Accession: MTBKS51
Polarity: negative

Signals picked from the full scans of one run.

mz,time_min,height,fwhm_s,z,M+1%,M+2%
183.013,2.00,1.3e1,4,-,-,-
218.867,2.00,7.1e0,7,-,-,-
100.930,2.00,5.1e0,3,-,-,-
452.048,2.01,2.0e1,4,-,-,-
261.979,2.04,1.9e1,2,-,-,-
262.986,2.04,1.3e1,4,-,-,-
101.946,2.04,6.1e0,3,-,-,-
422.032,2.05,2.3e1,5,-,-,-
133.047,2.05,2.1e1,3,-,-,-
156.889,2.06,5.1e0,4,-,-,-
145.931,2.07,1.1e1,4,-,-,-
645.188,2.10,5.1e1,3,-,-,-
183.015,2.10,1.4e1,3,-,-,-
1324.460,2.10,7.1e0,3,-,-,-
102.949,2.11,2.1e1,5,-,-,-
146.939,2.11,1.7e1,3,-,-,-
341.094,2.11,9.1e0,3,-,-,-
1323.438,2.12,1.7e1,4,-,-,-
160.877,2.12,6.1e0,6,-,-,-
178.980,2.12,4.9e0,5,-,-,-
162.986,2.15,8.1e0,7,-,-,-
635.053,2.16,5.1e0,3,-,-,-
429.006,2.17,5.1e0,3,-,-,-
103.919,2.18,1.3e1,7,-,-,-
394.027,2.18,8.1e0,4,-,-,-
229.023,2.18,7.1e0,4,-,-,-
612.144,2.19,2.0e1,5,-,-,-
134.987,2.19,8.1e0,2,-,-,-
303.072,2.21,2.9e1,4,-,-,-
358.993,2.21,6.1e0,6,-,-,-
113.026,2.22,6.0e0,4,-,-,-
137.009,2.23,5.1e1,21,-,-,-
501.141,2.24,3.3e1,5,-,-,-
105.937,2.26,4.1e0,5,-,-,-
103.917,2.27,8.1e0,2,-,-,-
309.112,2.29,1.9e1,3,-,-,-
146.935,2.29,9.8e0,6,-,-,-
117.932,2.29,5.1e0,6,-,-,-
643.111,2.30,3.4e1,7,-,-,-
325.105,2.31,2.7e1,2,-,-,-
161.045,2.31,2.1e1,2,-,-,-
124.013,2.31,8.1e0,3,-,-,-
178.974,2.31,6.1e0,4,-,-,-
591.032,2.32,2.4e1,5,-,-,-
183.011,2.32,1.2e1,3,-,-,-
202.999,2.32,1.0e1,4,-,-,-
229.014,2.32,8.1e0,6,-,-,-
446.009,2.33,3.3e1,4,-,-,-
643.122,2.33,1.7e1,4,-,-,-
574.066,2.33,1.5e1,5,-,-,-
422.025,2.33,1.2e1,4,-,-,-
664.038,2.33,6.1e0,5,-,-,-
611.145,2.34,4.0e1,15,1,40,-
102.947,2.37,2.0e1,7,-,-,-
366.032,2.38,1.2e1,2,-,-,-
162.983,2.38,9.1e0,3,-,-,-
190.927,2.38,7.1e0,4,-,-,-
180.065,2.40,1.3e1,5,-,-,-
538.122,2.42,7.1e0,4,-,-,-
147.042,2.43,1.9e1,4,-,-,-
103.051,2.43,7.9e0,3,-,-,-
173.869,2.44,7.1e0,6,-,-,-
132.876,2.44,6.1e0,4,-,-,-
565.041,2.45,1.1e1,4,-,-,-
117.930,2.45,7.1e0,4,-,-,-
183.011,2.46,1.5e1,4,-,-,-
373.027,2.46,1.4e1,2,-,-,-
101.023,2.46,1.1e1,4,-,-,-
134.988,2.46,6.6e0,5,-,-,-
174.881,2.46,5.1e0,4,-,-,-
161.046,2.47,1.9e1,4,-,-,-
391.960,2.47,7.0e0,4,-,-,-
159.035,2.47,4.1e0,4,-,-,-
103.921,2.48,1.1e1,16,-,-,-
159.891,2.49,7.1e0,3,-,-,-
134.871,2.49,6.1e0,4,-,-,-
116.928,2.49,3.2e1,37,-,-,-
190.870,2.50,6.1e0,2,-,-,-
535.088,2.50,4.1e0,4,-,-,-
467.122,2.51,2.8e1,2,-,-,-
449.097,2.52,2.5e1,4,-,-,-
183.016,2.53,1.2e1,3,-,-,-
162.890,2.53,7.1e0,3,-,-,-
379.994,2.56,8.1e0,3,-,-,-
465.046,2.57,5.4e1,3,-,-,-
458.942,2.57,4.4e1,5,-,-,-
870.979,2.57,3.8e1,3,-,-,-
226.878,2.57,2.2e1,4,-,-,-
595.077,2.57,1.7e1,4,-,-,-
115.918,2.57,1.3e1,3,-,-,-
556.914,2.58,4.8e1,2,-,-,-
152.892,2.58,3.3e1,5,-,-,-
461.026,2.58,3.2e1,5,-,-,-
378.982,2.58,3.0e1,4,-,-,-
227.021,2.58,2.6e1,4,-,-,-
861.978,2.58,2.5e1,3,-,-,-
481.039,2.59,4.3e1,3,-,-,-
210.903,2.59,1.3e1,4,-,-,-
554.929,2.59,1.3e1,3,-,-,-
903.943,2.59,1.3e1,3,-,-,-
494.923,2.59,1.2e1,3,-,-,-
873.992,2.59,1.2e1,3,-,-,-
186.858,2.59,1.1e1,2,-,-,-
358.025,2.60,3.0e1,5,-,-,-
265.962,2.60,1.0e1,5,-,-,-
342.080,2.61,5.6e0,5,-,-,-
137.009,2.64,4.1e1,5,-,-,-
114.054,2.64,2.0e1,4,-,-,-
183.014,2.65,1.5e1,4,-,-,-
152.897,2.65,1.5e1,5,-,-,-
102.950,2.66,1.5e1,4,-,-,-
156.065,2.66,1.5e1,4,-,-,-
317.069,2.66,5.0e1,4,-,-,-
459.993,2.66,4.8e1,3,-,-,-
152.010,2.67,4.5e1,4,-,-,-
369.997,2.67,3.2e1,4,-,-,-
108.019,2.67,2.0e1,3,-,-,-
109.029,2.67,1.7e1,3,-,-,-
103.918,2.67,1.0e1,13,-,-,-
513.900,2.67,1.0e1,4,-,-,-
376.046,2.68,2.8e1,4,-,-,-
146.935,2.69,8.1e0,4,-,-,-
105.937,2.69,4.1e0,6,-,-,-
102.947,2.70,2.2e1,8,-,-,-
173.865,2.74,5.1e0,6,-,-,-
138.052,2.77,4.7e1,3,-,-,-
117.926,2.78,8.5e0,5,-,-,-
424.032,2.78,4.1e0,5,-,-,-
100.933,2.79,6.1e0,6,-,-,-
134.865,2.80,8.1e0,5,-,-,-
162.900,2.80,5.1e0,5,-,-,-
183.014,2.81,1.8e1,5,-,-,-
160.893,2.82,4.1e0,3,-,-,-
102.947,2.82,2.6e1,4,-,-,-
146.945,2.82,7.9e0,6,-,-,-
162.978,2.82,7.4e0,3,-,-,-
117.054,2.82,7.1e0,2,-,-,-
329.080,2.83,1.2e1,3,-,-,-
261.004,2.83,7.1e0,6,-,-,-
728.225,2.84,4.1e0,6,-,-,-
359.006,2.85,2.9e1,3,-,-,-
565.024,2.85,1.1e1,3,-,-,-
313.993,2.85,5.5e0,2,-,-,-
152.894,2.86,9.7e0,5,-,-,-
429.913,2.86,6.1e0,5,-,-,-
197.046,2.87,3.7e1,3,-,-,-
611.142,2.87,2.7e1,2,-,-,-
359.098,2.87,2.6e1,2,-,-,-
118.991,2.87,5.8e0,3,-,-,-
576.998,2.88,4.5e1,4,-,-,-
173.866,2.88,8.1e0,7,-,-,-
424.007,2.88,6.1e0,4,-,-,-
103.918,2.90,1.0e1,6,-,-,-
218.860,2.90,5.9e0,3,-,-,-
593.182,2.91,9.1e0,3,-,-,-
352.855,2.91,5.1e0,6,-,-,-
134.871,2.92,1.0e1,3,-,-,-
594.162,2.92,5.1e0,5,-,-,-
137.008,2.93,5.1e1,28,-,-,-
463.047,2.93,4.8e1,3,-,-,-
152.898,2.93,1.0e1,6,-,-,-
568.073,2.95,2.5e1,3,-,-,-
569.178,2.95,1.4e1,4,-,-,-
159.887,2.95,6.1e0,5,-,-,-
129.873,2.95,4.1e0,3,-,-,-
115.916,2.96,8.1e0,3,-,-,-
117.929,2.99,1.1e1,7,-,-,-
247.957,2.99,1.0e1,3,-,-,-
251.950,2.99,5.1e0,4,-,-,-
346.000,3.00,1.8e1,3,-,-,-
554.045,3.00,5.1e0,4,-,-,-
115.921,3.02,1.1e1,4,-,-,-
469.779,3.02,5.1e0,4,-,-,-
190.873,3.02,4.5e0,7,-,-,-
429.137,3.04,4.0e1,3,-,-,-
118.989,3.04,7.9e0,5,-,-,-
146.940,3.04,1.1e1,12,-,-,-
103.914,3.04,1.0e1,3,-,-,-
127.870,3.05,5.1e0,5,-,-,-
134.984,3.07,9.5e0,3,-,-,-
565.060,3.08,5.7e0,3,-,-,-
174.872,3.09,6.1e0,4,-,-,-
162.985,3.10,8.1e0,7,-,-,-
134.866,3.11,1.0e1,6,-,-,-
164.893,3.11,6.1e0,4,-,-,-
306.079,3.12,5.8e1,4,-,-,-
390.129,3.12,4.2e1,4,-,-,-
510.087,3.13,4.1e1,4,-,-,-
424.038,3.13,2.4e1,4,-,-,-
145.931,3.13,5.8e0,6,-,-,-
518.957,3.14,4.8e1,3,-,-,-
372.033,3.14,1.6e1,5,-,-,-
391.144,3.14,1.1e1,4,-,-,-
170.834,3.15,1.1e1,4,-,-,-
173.865,3.17,7.1e0,4,-,-,-
101.028,3.17,5.1e0,5,-,-,-
115.922,3.19,9.1e0,2,-,-,-
102.948,3.20,2.2e1,22,-,-,-
132.874,3.20,7.1e0,6,-,-,-
109.031,3.21,5.1e0,3,-,-,-
